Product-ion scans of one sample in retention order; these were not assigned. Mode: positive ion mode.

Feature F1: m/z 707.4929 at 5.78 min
Mass  Intensity
83.0855  0.02
184.0696  0.02
537.4919  0.02
563.5031  0.12
564.5052  0.09
565.4991  0.03
707.4932  1.00

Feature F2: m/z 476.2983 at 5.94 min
Mass  Intensity
277.1367  0.02
418.2267  0.06
420.2388  0.07
421.2426  0.03
473.3471  0.05
474.2820  0.31
474.3341  0.05
476.2990  1.00

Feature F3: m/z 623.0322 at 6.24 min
Mass  Intensity
245.9409  0.04
269.9375  0.04
287.9465  0.04
289.9437  0.04
290.9280  0.05
331.9530  0.10
351.9583  0.09
352.9453  0.04
373.9656  0.04
393.9706  0.18
413.9775  0.16
415.9723  0.12
455.9879  0.21
457.9835  0.06
475.9916  0.22
477.9895  0.35
540.0068  0.98
541.0093  0.13
558.0154  0.33
559.0185  0.05
623.0329  1.00

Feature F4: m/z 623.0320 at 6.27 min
Mass  Intensity
289.9440  0.06
329.9615  0.04
331.9525  0.10
351.9606  0.07
353.9578  0.04
373.9650  0.05
393.9700  0.18
413.9787  0.11
415.9727  0.09
455.9873  0.16
457.9810  0.05
475.9952  0.20
477.9902  0.33
540.0057  0.93
541.0109  0.09
558.0168  0.32
559.0173  0.05
623.0327  1.00

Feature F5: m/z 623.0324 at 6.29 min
Mass  Intensity
287.9462  0.04
289.9444  0.05
291.9371  0.04
331.9533  0.11
351.9587  0.10
393.9694  0.20
413.9765  0.14
415.9726  0.13
455.9873  0.17
457.9830  0.07
475.9921  0.17
477.9885  0.37
478.9861  0.05
540.0052  0.89
541.0101  0.12
558.0165  0.31
623.0319  1.00

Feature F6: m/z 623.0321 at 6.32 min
Mass  Intensity
125.9912  0.06
289.9421  0.06
290.9270  0.05
309.9494  0.04
331.9528  0.09
351.9595  0.07
353.9574  0.06
393.9703  0.24
413.9768  0.15
415.9731  0.12
416.9610  0.04
455.9864  0.17
457.9834  0.05
475.9939  0.20
477.9879  0.35
478.9844  0.05
540.0059  0.93
541.0062  0.12
558.0165  0.32
559.0211  0.04
621.3583  0.07
623.0311  1.00

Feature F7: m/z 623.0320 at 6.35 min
Mass  Intensity
247.9333  0.03
289.9419  0.05
290.9275  0.04
331.9556  0.10
351.9592  0.05
353.9557  0.04
373.9623  0.03
393.9703  0.18
395.9686  0.04
413.9773  0.11
415.9733  0.13
455.9883  0.17
457.9818  0.04
475.9939  0.20
477.9884  0.29
478.9859  0.04
540.0054  0.85
541.0076  0.10
558.0163  0.27
623.0316  1.00

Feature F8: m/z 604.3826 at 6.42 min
Mass  Intensity
546.3043  0.05
547.3112  0.05
548.3221  0.12
602.3669  0.51
604.3820  1.00

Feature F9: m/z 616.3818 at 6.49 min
Mass  Intensity
393.9768  0.02
477.9821  0.02
486.2472  0.03
540.0037  0.05
560.3202  0.10
561.3220  0.02
562.3275  0.03
616.3810  1.00

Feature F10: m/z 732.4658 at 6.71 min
Mass  Intensity
184.0731  0.01
563.5028  0.01
591.5333  0.05
592.5410  0.01
602.3231  0.01
620.3387  0.01
674.3903  0.01
676.4029  0.06
677.4055  0.01
730.4507  0.15
732.4659  1.00

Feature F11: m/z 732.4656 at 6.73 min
Mass  Intensity
184.0733  0.03
195.0042  0.01
239.2346  0.01
308.2884  0.01
313.2713  0.01
322.3120  0.01
355.2841  0.01
563.5037  0.04
589.5259  0.02
591.5355  0.15
592.5392  0.08
593.5410  0.02
602.3372  0.01
603.3408  0.01
618.3212  0.01
674.3864  0.05
675.3890  0.02
676.4037  0.05
677.3990  0.02
678.4122  0.01
730.4498  0.58
732.4651  1.00

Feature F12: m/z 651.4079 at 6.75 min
Mass  Intensity
279.1547  0.03
521.2686  0.02
593.3331  0.02
595.3487  0.05
596.3619  0.02
649.3936  0.30
651.4080  1.00

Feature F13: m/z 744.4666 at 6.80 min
Mass  Intensity
184.0727  0.01
195.0029  0.05
549.4808  0.01
603.5363  0.01
604.5344  0.01
614.3301  0.01
632.3493  0.01
688.4020  0.06
689.4072  0.02
690.4102  0.02
744.4662  1.00

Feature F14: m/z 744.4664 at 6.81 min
Mass  Intensity
184.0737  0.02
195.0039  0.05
549.4871  0.01
603.5234  0.01
604.5398  0.01
614.3286  0.01
632.3344  0.01
633.3506  0.01
688.3990  0.06
689.4070  0.02
690.4144  0.02
744.4666  1.00

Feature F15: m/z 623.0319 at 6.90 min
Mass  Intensity
289.9423  0.04
331.9536  0.09
351.9592  0.06
353.9554  0.05
373.9666  0.04
391.9780  0.04
393.9705  0.19
413.9755  0.12
415.9749  0.11
455.9883  0.15
457.9807  0.05
475.9936  0.16
477.9883  0.33
478.9880  0.04
540.0063  0.86
541.0065  0.11
558.0170  0.27
559.0203  0.04
623.0323  1.00

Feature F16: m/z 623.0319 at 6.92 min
Mass  Intensity
269.9388  0.04
289.9450  0.05
331.9532  0.11
351.9603  0.06
373.9638  0.04
393.9702  0.16
413.9764  0.11
415.9731  0.12
455.9864  0.14
457.9850  0.04
475.9918  0.17
477.9888  0.31
540.0057  0.88
541.0084  0.12
558.0156  0.26
559.0198  0.04
623.0329  1.00

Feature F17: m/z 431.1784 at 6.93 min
Mass  Intensity
228.9982  0.03
415.1444  0.04
416.1533  0.07
429.3202  0.20
431.1786  1.00

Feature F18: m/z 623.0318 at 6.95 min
Mass  Intensity
125.9917  0.04
289.9464  0.05
290.9259  0.04
331.9539  0.11
351.9610  0.09
353.9573  0.04
393.9707  0.21
413.9778  0.13
415.9710  0.15
455.9873  0.17
457.9823  0.05
475.9920  0.20
477.9887  0.29
540.0052  0.87
541.0077  0.09
558.0150  0.31
623.0329  1.00

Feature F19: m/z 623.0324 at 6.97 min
Mass  Intensity
331.9518  0.10
351.9612  0.08
393.9704  0.18
413.9765  0.15
415.9727  0.12
455.9872  0.17
457.9843  0.04
475.9941  0.16
477.9888  0.29
478.9856  0.04
540.0054  0.79
541.0074  0.10
558.0157  0.23
623.0323  1.00

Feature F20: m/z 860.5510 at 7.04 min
Mass  Intensity
164.0072  0.01
712.4841  0.02
734.4617  0.01
804.4841  0.04
806.4791  0.01
858.5327  0.22
860.5484  1.00

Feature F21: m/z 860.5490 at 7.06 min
Mass  Intensity
713.4910  0.07
802.4575  0.04
804.4966  0.07
858.5352  0.74
860.5494  1.00

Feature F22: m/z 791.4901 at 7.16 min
Mass  Intensity
184.0756  0.03
185.0777  0.01
198.9763  0.01
549.4853  0.01
603.5359  0.01
604.5337  0.01
661.3652  0.01
735.4216  0.04
736.4448  0.02
791.4914  1.00

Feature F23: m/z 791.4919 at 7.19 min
Mass  Intensity
661.3519  0.01
735.4307  0.05
736.4304  0.02
791.4911  1.00

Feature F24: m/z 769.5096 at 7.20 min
Mass  Intensity
195.0025  0.82
269.0807  0.20
287.0928  0.35
289.1086  0.19
305.1001  0.16
315.0867  0.66
316.0891  0.17
333.0968  1.00
334.0977  0.19
343.1548  0.29
351.1093  0.56
361.0890  0.21
371.1501  0.34
379.1002  0.69
389.1593  0.70
390.1617  0.17
435.1655  0.35
445.2171  0.36
446.2278  0.28
463.2303  0.19
519.2901  0.17
565.3014  0.16

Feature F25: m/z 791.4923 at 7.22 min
Mass  Intensity
184.0742  0.03
198.9726  0.01
367.2129  0.01
603.5469  0.01
604.5445  0.01
661.3525  0.01
735.4355  0.04
736.4406  0.02
737.4368  0.01
791.4916  1.00

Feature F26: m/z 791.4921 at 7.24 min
Mass  Intensity
184.0748  0.01
603.5333  0.01
661.3511  0.01
679.3765  0.01
735.4320  0.06
736.4291  0.02
791.4922  1.00

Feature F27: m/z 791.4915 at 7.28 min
Mass  Intensity
184.0740  0.04
198.9672  0.02
549.4937  0.01
550.5038  0.02
563.5149  0.02
603.5350  0.01
735.4283  0.04
736.4397  0.03
791.4930  1.00

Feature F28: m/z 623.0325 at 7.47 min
Mass  Intensity
125.9919  0.04
290.9276  0.04
331.9554  0.11
335.2181  0.11
351.9602  0.06
353.9546  0.07
385.2027  0.05
393.9703  0.19
395.9682  0.04
413.9757  0.09
415.9730  0.12
455.9878  0.13
457.9842  0.04
475.9941  0.18
477.9876  0.30
540.0062  0.74
541.0079  0.09
558.0161  0.26
623.0327  1.00

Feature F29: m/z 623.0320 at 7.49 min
Mass  Intensity
289.9411  0.06
331.9546  0.09
335.2205  0.04
351.9613  0.09
393.9703  0.21
413.9746  0.12
415.9724  0.11
455.9875  0.15
457.9823  0.06
475.9940  0.18
477.9889  0.30
540.0063  0.83
541.0087  0.10
558.0178  0.30
559.0164  0.05
623.0325  1.00

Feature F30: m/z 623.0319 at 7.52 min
Mass  Intensity
287.9507  0.05
289.9414  0.06
290.9250  0.04
331.9548  0.11
351.9596  0.06
373.9667  0.04
393.9699  0.14
413.9755  0.12
415.9738  0.10
455.9889  0.15
457.9834  0.08
475.9916  0.18
477.9888  0.30
478.9874  0.04
540.0056  0.97
541.0087  0.10
558.0173  0.29
559.0201  0.04
623.0312  1.00

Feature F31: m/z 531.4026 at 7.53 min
Mass  Intensity
71.0867  0.03
73.0300  0.07
77.0068  0.04
83.0868  0.02
85.1021  0.05
86.9909  0.02
97.1006  0.02
99.1158  0.01
105.0008  1.00
106.0037  0.05
106.9980  0.05
111.1169  0.03
123.0107  0.06
159.0111  0.05
169.1949  0.03
177.0225  0.06
255.1776  0.02
273.1879  0.03
291.1975  0.03
345.2081  0.13
346.2133  0.02
363.2199  0.01

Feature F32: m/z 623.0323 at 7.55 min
Mass  Intensity
289.9454  0.05
313.1812  0.11
331.9548  0.08
351.9608  0.04
353.9577  0.04
393.9711  0.16
413.9759  0.12
415.9742  0.12
455.9874  0.15
457.9809  0.07
475.9946  0.15
477.9883  0.30
478.9979  0.04
540.0052  0.83
541.0067  0.11
553.3887  0.06
558.0162  0.28
559.0164  0.04
623.0321  1.00

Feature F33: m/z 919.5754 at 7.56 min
Mass  Intensity
266.9533  0.01
279.1540  0.01
313.1859  0.03
553.3861  0.05
554.3897  0.01
734.5035  0.01
863.5150  0.03
919.5789  1.00

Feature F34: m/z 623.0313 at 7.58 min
Mass  Intensity
125.9913  0.04
269.9373  0.05
287.9471  0.04
289.9421  0.05
331.9535  0.09
351.9587  0.08
353.9567  0.05
393.9702  0.20
413.9761  0.13
415.9710  0.13
455.9887  0.13
457.9820  0.04
475.9890  0.16
477.9903  0.33
478.9860  0.05
540.0056  0.85
541.0114  0.10
558.0162  0.32
559.0215  0.06
620.4385  0.05
623.0322  1.00

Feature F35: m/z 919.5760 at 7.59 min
Mass  Intensity
569.3850  0.03
570.3881  0.02
863.4990  0.01
919.5776  1.00

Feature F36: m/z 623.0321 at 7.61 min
Mass  Intensity
269.9370  0.04
289.9425  0.07
331.9544  0.11
333.9478  0.05
351.9575  0.08
353.9553  0.05
393.9727  0.17
413.9772  0.12
415.9732  0.11
455.9868  0.14
475.9936  0.19
477.9886  0.32
478.9862  0.05
540.0059  0.93
541.0059  0.14
558.0162  0.28
559.0202  0.04
569.3857  0.07
623.0320  1.00

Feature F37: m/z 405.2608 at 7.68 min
Mass  Intensity
107.9651  0.12
181.9509  0.05
405.2628  1.00

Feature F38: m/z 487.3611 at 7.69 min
Mass  Intensity
485.3428  0.06
487.3597  1.00

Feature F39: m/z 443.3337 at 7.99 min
Mass  Intensity
107.9671  0.10
443.3366  1.00

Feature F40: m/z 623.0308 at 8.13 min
Mass  Intensity
107.9695  0.06
287.9451  0.08
289.9449  0.08
309.9529  0.07
331.9521  0.06
351.9543  0.05
393.9716  0.19
413.9809  0.06
415.9771  0.12
455.9825  0.20
457.9828  0.09
475.9915  0.18
477.9891  0.33
479.0021  0.06
540.0067  0.83
541.0113  0.09
558.0168  0.32
619.4426  0.06
620.4404  0.06
621.4172  0.08
621.4649  0.06
623.0311  1.00

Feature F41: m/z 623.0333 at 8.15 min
Mass  Intensity
245.9375  0.03
289.9447  0.07
290.9241  0.04
291.9408  0.05
331.9577  0.11
391.9721  0.05
393.9727  0.13
395.9725  0.06
413.9785  0.11
414.9592  0.03
415.9778  0.09
416.9502  0.04
455.9865  0.13
457.9817  0.04
475.9944  0.23
477.9871  0.26
540.0081  0.75
541.0065  0.07
558.0151  0.20
619.4393  0.05
620.4474  0.08
623.0331  1.00

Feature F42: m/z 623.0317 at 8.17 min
Mass  Intensity
227.9302  0.05
248.9772  0.05
289.9437  0.08
331.9557  0.10
333.9479  0.04
351.9622  0.10
393.9711  0.18
395.9606  0.06
413.9835  0.05
415.9707  0.07
455.9832  0.13
456.9888  0.04
475.9925  0.14
477.9886  0.38
478.9859  0.04
540.0058  0.89
541.0120  0.09
558.0174  0.21
559.0209  0.09
619.4393  0.07
620.4409  0.12
623.0322  1.00

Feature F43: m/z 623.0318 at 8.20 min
Mass  Intensity
289.9391  0.08
292.9216  0.05
309.9473  0.05
351.9667  0.05
352.9315  0.04
353.9503  0.08
393.9674  0.11
413.9780  0.13
415.9715  0.08
455.9851  0.13
457.9993  0.06
475.9949  0.19
477.9858  0.28
479.0006  0.05
540.0073  0.88
541.0129  0.11
542.0081  0.06
558.0151  0.18
559.0231  0.05
619.4336  0.06
620.4357  0.06
623.0316  1.00

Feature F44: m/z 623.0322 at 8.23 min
Mass  Intensity
107.9658  0.05
181.9499  0.05
289.9443  0.05
331.9648  0.06
333.9543  0.06
352.9436  0.06
353.9557  0.07
354.9423  0.05
393.9696  0.08
395.9665  0.05
413.9698  0.09
415.9710  0.11
455.9931  0.16
475.9933  0.26
477.9892  0.29
540.0065  0.81
541.0026  0.06
558.0134  0.31
559.0183  0.09
619.4398  0.07
620.4364  0.17
623.0317  1.00

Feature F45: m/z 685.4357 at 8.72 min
Mass  Intensity
209.9453  0.01
685.4365  1.00

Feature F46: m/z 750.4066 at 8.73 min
Mass  Intensity
167.9748  0.04
437.1912  0.04
685.4339  0.07
709.3812  1.00
710.3829  0.42
711.3814  0.35
712.3883  0.13
748.4811  0.12

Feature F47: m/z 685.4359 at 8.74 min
Mass  Intensity
685.4359  1.00

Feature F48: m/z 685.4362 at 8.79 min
Mass  Intensity
685.4360  1.00

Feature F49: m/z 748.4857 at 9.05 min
Mass  Intensity
167.9805  0.10
185.9917  0.10
195.0024  0.11
226.9507  0.05
301.2097  0.04
415.2232  0.07
427.2245  0.11
492.2469  0.13
705.4502  0.05
709.3774  0.09
710.3825  0.04
711.3824  0.03
746.4095  0.03
748.4874  1.00

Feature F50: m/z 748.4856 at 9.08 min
Mass  Intensity
167.9803  0.11
185.9938  0.08
195.0026  0.08
226.9489  0.04
301.2124  0.03
427.2182  0.06
428.2204  0.03
492.2442  0.09
578.5219  0.03
705.4487  0.08
706.4468  0.03
709.3880  0.03
748.4856  1.00

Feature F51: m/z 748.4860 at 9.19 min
Mass  Intensity
164.0101  0.02
167.9796  0.11
184.0733  0.02
185.9888  0.05
195.0019  0.03
216.9217  0.01
226.9517  0.03
301.2106  0.04
415.2229  0.05
427.2193  0.07
428.2209  0.01
470.2626  0.02
480.2421  0.03
492.2438  0.09
493.2551  0.02
577.5100  0.02
589.5148  0.01
705.4384  0.05
709.3739  0.01
709.4715  0.02
745.5021  0.02
748.4861  1.00

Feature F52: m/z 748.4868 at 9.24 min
Mass  Intensity
120.9653  0.02
158.9659  0.04
164.0083  0.02
167.9800  0.07
185.9903  0.06
195.0034  0.04
226.9498  0.09
301.2101  0.05
313.2072  0.02
415.2236  0.03
427.2221  0.11
428.2262  0.03
437.2056  0.02
449.2009  0.02
456.8394  0.02
480.2451  0.02
492.2469  0.09
577.5134  0.02
589.5176  0.02
611.5018  0.03
705.4445  0.03
748.4873  1.00

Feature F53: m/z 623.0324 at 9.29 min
Mass  Intensity
269.9437  0.04
289.9439  0.05
291.9419  0.04
331.9539  0.07
351.9590  0.05
393.9715  0.15
413.9766  0.08
415.9701  0.05
455.9904  0.12
457.9847  0.04
475.9929  0.15
477.9912  0.24
540.0057  0.71
541.0049  0.09
558.0179  0.26
623.0311  1.00

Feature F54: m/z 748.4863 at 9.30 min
Mass  Intensity
120.9676  0.04
124.9346  0.04
164.0083  0.06
167.9772  0.13
184.0739  0.11
185.9889  0.06
195.0053  0.07
200.9539  0.04
226.9513  0.04
301.2126  0.09
415.2247  0.05
427.2236  0.04
480.2444  0.05
492.2485  0.11
551.5006  0.03
577.5182  0.10
578.5283  0.07
705.4444  0.06
709.4622  0.04
745.4871  0.04
748.4883  1.00

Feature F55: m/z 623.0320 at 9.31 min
Mass  Intensity
287.9468  0.04
289.9450  0.04
331.9514  0.10
333.9547  0.05
351.9605  0.06
352.9469  0.04
353.9558  0.04
373.9655  0.05
391.9740  0.04
393.9700  0.18
395.9674  0.05
413.9742  0.11
415.9723  0.12
455.9866  0.15
457.9839  0.06
475.9935  0.15
477.9886  0.34
540.0059  0.83
541.0064  0.12
558.0155  0.33
559.0143  0.05
623.0320  1.00

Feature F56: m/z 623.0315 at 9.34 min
Mass  Intensity
289.9441  0.07
291.9383  0.04
329.9568  0.04
331.9538  0.11
333.9487  0.04
351.9589  0.06
353.9572  0.04
393.9713  0.17
411.9813  0.04
413.9773  0.08
415.9718  0.14
455.9856  0.16
457.9850  0.05
475.9940  0.16
477.9890  0.32
478.9819  0.04
540.0050  0.91
541.0045  0.10
558.0165  0.27
623.0311  1.00

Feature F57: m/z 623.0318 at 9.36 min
Mass  Intensity
289.9440  0.07
290.9262  0.06
309.9500  0.04
311.9503  0.04
329.9579  0.04
331.9533  0.11
333.9519  0.05
351.9621  0.07
353.9574  0.07
393.9701  0.18
395.9660  0.04
413.9787  0.13
415.9724  0.13
455.9862  0.18
457.9816  0.05
475.9925  0.22
477.9879  0.39
478.9896  0.05
540.0054  0.94
541.0085  0.12
558.0162  0.32
623.0318  1.00

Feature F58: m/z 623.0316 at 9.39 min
Mass  Intensity
289.9435  0.06
290.9271  0.04
331.9532  0.08
333.9521  0.04
351.9576  0.05
353.9567  0.05
393.9697  0.15
395.9640  0.04
413.9781  0.11
415.9733  0.13
455.9862  0.14
457.9854  0.04
475.9920  0.20
477.9886  0.32
540.0060  0.82
541.0084  0.09
558.0153  0.26
623.0318  1.00

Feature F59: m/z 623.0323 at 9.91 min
Mass  Intensity
269.9351  0.04
289.9437  0.06
331.9536  0.10
351.9614  0.10
353.9553  0.04
393.9699  0.19
413.9771  0.12
415.9733  0.13
455.9878  0.17
457.9821  0.06
475.9929  0.22
477.9891  0.34
478.9849  0.04
540.0067  0.85
541.0082  0.11
558.0159  0.30
559.0224  0.04
623.0319  1.00

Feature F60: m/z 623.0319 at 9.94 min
Mass  Intensity
245.9366  0.04
269.9358  0.04
287.9462  0.04
289.9446  0.06
290.9294  0.04
329.9561  0.04
331.9538  0.10
351.9609  0.07
353.9565  0.04
393.9705  0.21
413.9764  0.13
415.9727  0.11
455.9871  0.17
457.9831  0.06
475.9927  0.19
477.9889  0.35
478.9873  0.05
540.0059  0.89
541.0095  0.11
558.0161  0.29
623.0315  1.00

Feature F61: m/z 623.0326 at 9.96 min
Mass  Intensity
125.9921  0.04
287.9472  0.05
289.9424  0.06
290.9281  0.04
329.9580  0.05
331.9547  0.11
351.9598  0.07
353.9545  0.04
391.9763  0.04
393.9694  0.20
395.9658  0.04
413.9774  0.12
415.9720  0.13
455.9866  0.18
457.9833  0.06
475.9942  0.19
477.9877  0.35
540.0055  0.90
541.0080  0.11
558.0172  0.30
559.0218  0.04
623.0311  1.00

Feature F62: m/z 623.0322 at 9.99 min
Mass  Intensity
269.9378  0.05
287.9483  0.04
289.9422  0.04
291.9367  0.04
331.9544  0.09
351.9597  0.08
353.9558  0.04
393.9702  0.18
395.9644  0.04
413.9761  0.14
415.9725  0.13
455.9871  0.17
457.9833  0.05
475.9938  0.18
477.9891  0.34
540.0056  0.91
541.0076  0.09
558.0165  0.31
623.0319  1.00

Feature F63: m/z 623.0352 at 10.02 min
Mass  Intensity
269.9377  0.04
289.9457  0.06
290.9286  0.05
331.9546  0.11
333.9514  0.04
351.9608  0.08
353.9578  0.04
373.9665  0.04
393.9716  0.18
413.9780  0.14
415.9729  0.11
455.9887  0.16
457.9869  0.06
475.9954  0.17
477.9909  0.30
540.0081  0.88
541.0112  0.10
558.0204  0.30
623.0344  1.00

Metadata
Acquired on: impact HD
Study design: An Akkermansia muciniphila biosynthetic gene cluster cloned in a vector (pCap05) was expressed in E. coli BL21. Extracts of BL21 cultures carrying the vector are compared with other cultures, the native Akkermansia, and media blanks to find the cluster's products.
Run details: run type: blank
Dataset: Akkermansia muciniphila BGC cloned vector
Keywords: Gut microbiome, Akkermansia muciniphila
